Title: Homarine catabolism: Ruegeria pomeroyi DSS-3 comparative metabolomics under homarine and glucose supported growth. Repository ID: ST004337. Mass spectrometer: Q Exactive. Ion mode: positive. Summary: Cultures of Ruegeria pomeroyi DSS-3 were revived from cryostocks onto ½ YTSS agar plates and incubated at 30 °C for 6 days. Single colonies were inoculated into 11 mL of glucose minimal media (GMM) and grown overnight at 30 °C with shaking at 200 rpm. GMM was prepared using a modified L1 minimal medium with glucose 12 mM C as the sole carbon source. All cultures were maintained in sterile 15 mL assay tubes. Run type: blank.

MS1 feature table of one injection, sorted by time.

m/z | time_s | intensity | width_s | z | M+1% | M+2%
256.227 | 541 | 1.5e4 | 76 | - | - | -
555.536 | 542 | 1.7e4 | 18 | - | - | -
420.332 | 542 | 1.5e4 | 29 | - | - | -
210.058 | 542 | 1.5e4 | 24 | - | - | -
106.053 | 543 | 3.4e4 | 15 | - | - | -
391.961 | 543 | 3.0e4 | 25 | - | - | -
554.538 | 543 | 1.7e4 | 9 | - | - | -
178.058 | 543 | 1.5e4 | 21 | - | - | -
249.196 | 544 | 2.8e4 | 37 | - | - | -
175.148 | 544 | 1.5e4 | 17 | - | - | -
312.987 | 544 | 1.5e4 | 18 | - | - | -
245.096 | 545 | 1.5e4 | 25 | - | - | -
245.150 | 546 | 1.6e4 | 6 | - | - | -
371.327 | 547 | 1.5e4 | 18 | - | - | -
192.175 | 551 | 1.7e4 | 38 | - | - | -
69.045 | 552 | 1.5e5 | 4 | - | - | -
91.051 | 552 | 1.4e5 | 4 | - | - | -
127.087 | 552 | 1.4e5 | 6 | - | - | -
169.108 | 552 | 1.4e5 | 7 | - | - | -
136.087 | 552 | 1.4e5 | 7 | - | - | -
151.098 | 552 | 1.3e5 | 4 | - | - | -
125.082 | 552 | 1.3e5 | 4 | - | - | -
81.045 | 552 | 1.2e5 | 234 | - | - | -
111.092 | 552 | 1.2e5 | 4 | - | - | -
103.051 | 552 | 1.1e5 | 8 | - | - | -
129.066 | 552 | 1.1e5 | 4 | - | - | -
88.051 | 552 | 1.1e5 | 4 | - | - | -
100.087 | 552 | 1.1e5 | 4 | - | - | -
130.061 | 552 | 1.1e5 | 5 | - | - | -
138.066 | 552 | 1.0e5 | 4 | - | - | -
152.082 | 552 | 1.0e5 | 7 | - | - | -
125.071 | 552 | 9.9e4 | 4 | - | - | -
85.040 | 552 | 9.2e4 | 6 | - | - | -
153.077 | 552 | 9.1e4 | 7 | - | - | -
195.088 | 552 | 7.9e4 | 4 | - | - | -
127.062 | 552 | 7.4e4 | 4 | - | - | -
113.046 | 552 | 7.3e4 | 4 | - | - | -
99.092 | 552 | 7.2e4 | 5 | - | - | -
100.040 | 552 | 7.1e4 | 8 | - | - | -
168.069 | 552 | 7.0e4 | 4 | - | - | -
